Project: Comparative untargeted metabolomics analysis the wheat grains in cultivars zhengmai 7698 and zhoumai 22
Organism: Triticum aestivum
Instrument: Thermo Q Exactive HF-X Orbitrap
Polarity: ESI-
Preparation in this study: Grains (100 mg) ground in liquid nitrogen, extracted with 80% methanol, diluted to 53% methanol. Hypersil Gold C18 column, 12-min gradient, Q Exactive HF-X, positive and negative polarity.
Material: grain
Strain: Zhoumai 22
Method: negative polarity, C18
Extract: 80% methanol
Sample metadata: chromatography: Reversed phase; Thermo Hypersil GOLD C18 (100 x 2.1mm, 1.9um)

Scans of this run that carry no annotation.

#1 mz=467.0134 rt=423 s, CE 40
mz[467.007]=53 mz[447.004]=33 mz[427.000]=33 mz[406.991]=22 mz[387.000]=23
mz[356.992]=9 mz[340.986]=20 mz[310.050]=8 mz[302.991]=14 mz[300.990]=43
mz[269.216]=11 mz[252.990]=7 mz[220.127]=8 mz[214.019]=100 mz[213.993]=33
mz[137.033]=8 mz[119.117]=8 mz[96.960]=10 mz[94.856]=7 mz[80.963]=7
mz[78.076]=8

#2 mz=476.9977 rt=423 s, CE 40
mz[457.014]=95 mz[437.005]=50 mz[416.990]=71 mz[409.003]=31 mz[376.997]=63
mz[357.002]=30 mz[345.789]=31 mz[301.013]=100 mz[300.971]=96 mz[94.933]=29
mz[78.958]=53

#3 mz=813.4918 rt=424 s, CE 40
mz[550.029]=8 mz[381.462]=8 mz[365.172]=7 mz[308.813]=9 mz[301.025]=12
mz[300.984]=36 mz[213.783]=100 mz[213.757]=24 mz[172.126]=7 mz[169.096]=8
mz[148.874]=7 mz[98.108]=7 mz[59.042]=7

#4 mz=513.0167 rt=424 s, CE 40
mz[492.995]=26 mz[473.007]=26 mz[452.992]=32 mz[433.001]=15 mz[412.994]=18
mz[328.998]=17 mz[309.210]=21 mz[308.919]=19 mz[300.994]=45 mz[296.343]=15
mz[240.933]=20 mz[213.809]=21 mz[213.771]=100 mz[177.793]=13 mz[112.986]=52
mz[110.975]=21 mz[104.954]=41

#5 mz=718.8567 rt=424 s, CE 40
mz[525.838]=10 mz[301.003]=22 mz[215.913]=100 mz[206.034]=10 mz[199.817]=8
mz[171.846]=9 mz[121.135]=10 mz[61.030]=8

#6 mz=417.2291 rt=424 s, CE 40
mz[417.229]=100 mz[399.063]=7 mz[397.000]=23 mz[376.994]=21 mz[373.238]=17
mz[356.994]=15 mz[350.223]=4 mz[349.204]=6 mz[345.248]=4 mz[336.996]=5
mz[316.987]=6 mz[308.997]=4 mz[301.008]=5 mz[290.991]=15 mz[288.994]=7
mz[259.175]=10 mz[252.991]=5 mz[240.992]=5 mz[228.991]=5 mz[215.209]=39
mz[155.109]=3 mz[85.065]=6

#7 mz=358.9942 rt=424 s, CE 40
mz[358.991]=100 mz[338.994]=45 mz[318.987]=36 mz[300.982]=10 mz[299.000]=9
mz[292.985]=8 mz[291.159]=12 mz[290.985]=29 mz[288.993]=6 mz[271.001]=9
mz[254.989]=14 mz[252.991]=8 mz[250.995]=9 mz[240.991]=12 mz[225.897]=5
mz[222.962]=8 mz[157.981]=6 mz[112.985]=9 mz[91.021]=6 mz[79.957]=8

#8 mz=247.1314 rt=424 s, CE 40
mz[247.131]=100 mz[229.123]=2 mz[226.993]=28 mz[219.138]=2 mz[207.009]=3
mz[206.987]=14 mz[201.815]=2 mz[198.999]=15 mz[183.014]=5 mz[180.991]=4
mz[179.143]=23 mz[178.992]=21 mz[178.966]=2 mz[178.951]=14 mz[177.129]=2
mz[176.999]=2 mz[159.009]=2 mz[150.953]=10 mz[140.997]=8 mz[130.993]=5
mz[110.976]=16 mz[79.957]=2

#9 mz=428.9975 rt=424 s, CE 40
mz[429.001]=97 mz[409.001]=48 mz[388.994]=38 mz[368.986]=33 mz[342.985]=9
mz[340.988]=22 mz[320.998]=11 mz[302.989]=18 mz[301.011]=15 mz[300.972]=14
mz[293.215]=12 mz[292.987]=12 mz[213.955]=25 mz[213.929]=100 mz[157.013]=26
mz[89.024]=27

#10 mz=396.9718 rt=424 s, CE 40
mz[376.995]=65 mz[356.986]=65 mz[337.229]=12 mz[336.996]=25 mz[336.226]=31
mz[330.980]=100 mz[329.238]=25 mz[328.987]=21 mz[306.984]=14 mz[301.003]=18
mz[300.969]=12 mz[290.985]=47 mz[288.991]=18 mz[240.992]=20 mz[230.989]=23
mz[216.224]=42 mz[216.197]=40 mz[192.931]=21 mz[182.051]=12 mz[180.991]=20
mz[96.960]=24 mz[90.933]=22

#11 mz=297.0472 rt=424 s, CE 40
mz[297.051]=100 mz[281.019]=7 mz[279.199]=7 mz[276.995]=32 mz[264.984]=29
mz[256.988]=34 mz[248.999]=17 mz[237.000]=5 mz[229.014]=6 mz[228.992]=28
mz[209.005]=5 mz[206.989]=4 mz[190.994]=8 mz[178.993]=4 mz[160.977]=14
mz[149.009]=55 mz[132.982]=7 mz[115.084]=4 mz[102.956]=6 mz[92.928]=13

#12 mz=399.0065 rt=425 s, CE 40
mz[399.001]=100 mz[378.995]=46 mz[358.999]=42 mz[338.994]=43 mz[330.984]=16
mz[318.987]=13 mz[301.017]=17 mz[300.974]=30 mz[290.988]=19 mz[262.995]=10
mz[256.198]=9 mz[252.992]=11 mz[251.799]=8 mz[190.863]=7 mz[130.993]=9
mz[57.918]=8 mz[54.058]=8

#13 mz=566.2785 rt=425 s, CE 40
mz[566.277]=35 mz[549.516]=8 mz[532.698]=8 mz[498.367]=9 mz[498.291]=100
mz[467.239]=9 mz[308.844]=7 mz[301.012]=31 mz[300.968]=31 mz[244.106]=10
mz[243.103]=20 mz[171.976]=7 mz[159.040]=8 mz[100.972]=7 mz[94.005]=8

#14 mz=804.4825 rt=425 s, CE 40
mz[744.565]=11 mz[459.096]=7 mz[445.332]=7 mz[300.987]=28 mz[281.248]=48
mz[279.234]=6 mz[255.237]=16 mz[213.950]=100 mz[58.888]=5

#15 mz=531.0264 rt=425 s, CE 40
mz[511.000]=65 mz[491.004]=55 mz[471.000]=41 mz[430.996]=37 mz[395.180]=87
mz[300.983]=100 mz[295.230]=36 mz[258.917]=34 mz[190.930]=82 mz[174.957]=35
mz[169.090]=31 mz[146.939]=84 mz[112.985]=66 mz[102.948]=87 mz[86.986]=84
mz[54.051]=27

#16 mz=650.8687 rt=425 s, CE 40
mz[402.789]=14 mz[341.035]=12 mz[313.939]=14 mz[301.006]=36 mz[272.774]=14
mz[256.845]=12 mz[214.173]=89 mz[214.147]=100 mz[174.957]=20 mz[131.996]=13
mz[93.074]=10 mz[65.091]=10

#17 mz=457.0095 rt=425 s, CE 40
mz[457.007]=100 mz[443.252]=14 mz[437.000]=46 mz[416.992]=22 mz[396.995]=43
mz[376.988]=22 mz[356.998]=18 mz[336.994]=21 mz[326.991]=16 mz[301.011]=15
mz[300.978]=34 mz[174.957]=38 mz[146.962]=14 mz[80.021]=13

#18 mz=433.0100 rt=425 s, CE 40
mz[413.002]=70 mz[392.991]=63 mz[372.992]=41 mz[364.987]=21 mz[352.991]=48
mz[345.006]=21 mz[341.225]=22 mz[333.002]=26 mz[313.242]=37 mz[312.991]=24
mz[306.981]=26 mz[300.987]=100 mz[291.287]=18 mz[278.989]=20 mz[269.703]=24
mz[264.993]=27 mz[240.993]=33 mz[152.996]=26 mz[138.982]=16 mz[91.068]=17
mz[70.062]=18

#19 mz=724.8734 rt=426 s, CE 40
mz[447.971]=10 mz[345.363]=10 mz[300.976]=25 mz[214.269]=100 mz[162.948]=10
mz[116.054]=9 mz[83.028]=8

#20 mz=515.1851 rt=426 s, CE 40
mz[379.216]=4 mz[310.930]=14 mz[300.971]=3 mz[242.943]=44 mz[214.110]=9
mz[214.084]=8 mz[174.955]=100 mz[146.960]=45 mz[118.966]=3 mz[112.985]=9

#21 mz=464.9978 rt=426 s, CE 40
mz[464.991]=100 mz[444.993]=26 mz[424.993]=41 mz[405.007]=19 mz[385.003]=18
mz[308.998]=14 mz[305.991]=14 mz[300.996]=32 mz[300.962]=18 mz[298.148]=15
mz[268.989]=14 mz[240.992]=20 mz[112.985]=19 mz[96.959]=19 mz[94.994]=13
mz[54.954]=14

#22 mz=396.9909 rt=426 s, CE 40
mz[396.996]=100 mz[376.995]=43 mz[356.987]=31 mz[348.994]=8 mz[337.228]=13
mz[336.999]=7 mz[336.221]=44 mz[330.980]=36 mz[329.239]=13 mz[329.175]=7
mz[328.985]=11 mz[308.999]=7 mz[300.985]=37 mz[290.991]=24 mz[288.992]=12
mz[240.992]=10 mz[192.931]=11 mz[182.049]=30 mz[96.960]=11 mz[94.980]=9
mz[90.933]=7 mz[79.957]=9

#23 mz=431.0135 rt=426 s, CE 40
mz[410.996]=70 mz[390.996]=48 mz[371.000]=35 mz[352.179]=17 mz[350.988]=29
mz[330.998]=20 mz[322.994]=18 mz[316.984]=19 mz[304.989]=17 mz[302.988]=22
mz[277.220]=15 mz[226.966]=79 mz[214.201]=18 mz[180.991]=19 mz[158.977]=100
mz[130.984]=52 mz[114.989]=23 mz[68.995]=13

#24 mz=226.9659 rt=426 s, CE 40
mz[210.977]=8 mz[209.119]=3 mz[207.007]=3 mz[206.990]=17 mz[187.001]=5
mz[181.074]=7 mz[178.992]=19 mz[176.997]=3 mz[163.000]=9 mz[158.978]=100
mz[142.993]=8 mz[140.997]=7 mz[130.983]=75 mz[114.988]=19 mz[102.988]=14
mz[92.995]=5 mz[86.994]=9 mz[70.998]=5

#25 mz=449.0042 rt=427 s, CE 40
mz[428.997]=64 mz[408.999]=69 mz[388.995]=70 mz[381.230]=40 mz[368.990]=35
mz[348.997]=29 mz[313.244]=31 mz[303.245]=19 mz[302.988]=41 mz[301.000]=50
mz[266.986]=21 mz[260.742]=22 mz[244.950]=23 mz[240.992]=26 mz[217.269]=18
mz[214.234]=82 mz[214.195]=82 mz[176.961]=27 mz[174.957]=30 mz[152.995]=100
mz[112.985]=50 mz[78.958]=56

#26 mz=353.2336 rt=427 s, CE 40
mz[353.235]=100 mz[335.223]=17 mz[332.987]=25 mz[312.998]=10 mz[307.233]=11
mz[307.194]=6 mz[304.985]=6 mz[301.011]=6 mz[300.973]=5 mz[292.989]=7
mz[291.233]=15 mz[285.208]=15 mz[266.986]=18 mz[264.993]=12 mz[216.993]=7
mz[216.943]=13 mz[214.257]=18 mz[214.230]=20 mz[148.957]=28 mz[120.962]=8
mz[96.959]=12 mz[78.958]=4

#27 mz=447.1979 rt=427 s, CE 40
mz[427.000]=3 mz[311.228]=4 mz[310.931]=6 mz[242.944]=46 mz[225.007]=8
mz[215.961]=5 mz[215.934]=4 mz[174.955]=100 mz[152.995]=7 mz[146.960]=44
mz[118.966]=4 mz[112.985]=7 mz[78.959]=3

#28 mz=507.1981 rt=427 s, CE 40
mz[487.003]=17 mz[467.009]=12 mz[446.996]=7 mz[439.212]=100 mz[426.993]=8
mz[387.003]=9 mz[301.013]=13 mz[300.976]=11 mz[290.993]=5 mz[284.978]=9
mz[204.991]=7 mz[174.957]=10 mz[166.925]=13 mz[144.147]=6

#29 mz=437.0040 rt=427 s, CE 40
mz[437.007]=100 mz[416.992]=56 mz[397.000]=47 mz[376.990]=34 mz[356.996]=21
mz[326.989]=19 mz[308.996]=13 mz[301.016]=31 mz[300.974]=58 mz[300.904]=14
mz[290.990]=20 mz[288.994]=21 mz[278.990]=14 mz[273.000]=13 mz[252.993]=18
mz[232.919]=32 mz[174.958]=39 mz[164.927]=61 mz[146.962]=28 mz[136.933]=20
mz[59.008]=13 mz[54.014]=12

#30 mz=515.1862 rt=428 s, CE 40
mz[310.930]=13 mz[301.000]=3 mz[242.943]=45 mz[174.955]=100 mz[146.960]=40
mz[112.984]=8
